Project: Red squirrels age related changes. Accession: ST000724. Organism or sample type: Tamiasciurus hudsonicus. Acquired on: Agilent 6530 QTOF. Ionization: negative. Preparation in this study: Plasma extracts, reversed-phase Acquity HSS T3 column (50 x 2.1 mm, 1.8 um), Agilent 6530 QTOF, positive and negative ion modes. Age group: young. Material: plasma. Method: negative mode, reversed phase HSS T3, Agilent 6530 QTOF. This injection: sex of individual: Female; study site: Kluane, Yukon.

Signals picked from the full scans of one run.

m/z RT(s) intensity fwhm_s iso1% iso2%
191.088 116 1.7e3 9 - -
324.072 117 1.2e4 4 - -
146.982 119 2.6e3 17 - -
217.029 120 2.5e3 5 - -
164.943 120 2.3e3 22 - -
277.086 121 3.0e3 6 - -
197.023 121 2.0e3 4 - -
328.046 122 2.2e3 10 - -
129.019 122 2.8e3 6 - -
283.071 122 2.7e3 5 25 -
217.031 123 2.5e3 13 - -
165.037 123 2.3e3 18 - -
157.013 124 4.2e3 16 - -
274.003 124 4.3e3 5 - -
140.986 126 1.9e3 18 - -
203.055 127 4.9e3 4 - -
131.035 128 6.2e3 4 - -
245.112 128 4.1e3 6 - -
251.077 128 2.6e3 7 - -
141.019 128 2.5e3 3 - -
145.051 129 7.3e3 5 - -
313.057 131 3.9e3 7 - -
267.072 131 2.4e3 7 - -
305.057 131 1.8e3 6 - -
147.065 131 5.8e3 7 - -
129.018 131 2.7e3 8 - -
295.101 132 2.4e3 16 - -
177.022 132 1.8e3 9 - -
71.051 133 1.7e3 15 - -
227.054 133 1.9e3 15 - -
190.050 134 5.2e3 9 - -
275.064 134 3.4e3 9 18 -
257.819 134 2.5e3 34 - -
330.075 135 4.1e3 8 20 41
277.084 135 3.4e3 11 - -
293.078 135 2.7e3 3 - -
410.144 135 1.9e3 7 - -
340.103 135 4.0e3 6 24 -
133.050 135 2.5e3 14 - -
227.997 137 1.0e4 12 - -
199.022 137 2.3e3 7 - -
175.059 138 3.0e3 7 - -
185.042 138 1.9e3 9 - -
188.992 138 1.6e3 7 - -
255.822 138 2.5e3 34 - -
235.034 138 1.9e3 6 - -
253.068 139 2.7e3 14 - -
320.106 139 1.7e3 4 - -
183.027 139 8.0e3 16 - -
365.134 139 2.2e3 5 - -
313.056 140 5.5e3 8 15 18
191.019 140 4.1e3 15 - -
172.998 141 4.4e3 16 - -
283.068 142 3.3e3 3 - -
329.052 144 2.4e3 5 - -
309.108 145 4.1e3 5 - -
174.956 145 3.4e3 34 - -
159.065 145 2.4e3 4 - -
301.060 146 2.3e3 4 - -
197.022 148 2.5e3 5 - -
286.056 148 3.0e3 9 - -
171.065 149 1.0e4 8 11 -
232.978 149 1.8e3 12 - -
87.046 149 4.3e3 5 - -
275.056 149 3.8e3 4 - -
354.167 149 3.5e3 4 21 42
215.033 150 1.1e4 4 8 36
293.054 150 6.2e3 4 - -
289.945 150 3.4e3 3 - -
445.121 150 2.9e3 4 - -
300.047 150 2.5e3 10 - -
237.066 150 2.5e3 9 25 -
295.053 150 2.5e3 5 - -
294.039 150 2.2e3 2 - -
175.059 150 2.2e3 4 - -
291.941 150 2.1e3 4 - -
215.100 150 2.0e3 3 - -
284.015 150 2.0e3 9 - -
188.092 150 1.9e3 4 - -
290.017 150 1.8e3 9 - -
683.266 150 9.3e3 3 38 -
223.029 150 6.9e3 3 - -
564.193 150 6.6e3 3 34 -
344.134 150 5.1e3 7 22 -
259.006 150 4.3e3 3 - -
224.028 150 4.0e3 9 - -
439.101 150 3.1e3 4 - -
712.220 150 2.7e3 3 44 -
276.084 150 2.3e3 10 - -
261.002 150 2.1e3 3 - -
419.047 150 2.0e3 7 - -
403.098 150 1.9e3 2 - -
222.030 151 1.0e4 9 - -
419.119 151 4.0e3 8 - -
413.103 151 3.3e3 8 27 -
200.048 151 3.5e3 8 - -
538.194 151 2.3e3 7 - -
294.031 151 2.3e3 8 - -
260.059 153 4.1e3 9 26 9
233.062 153 3.8e3 9 - -
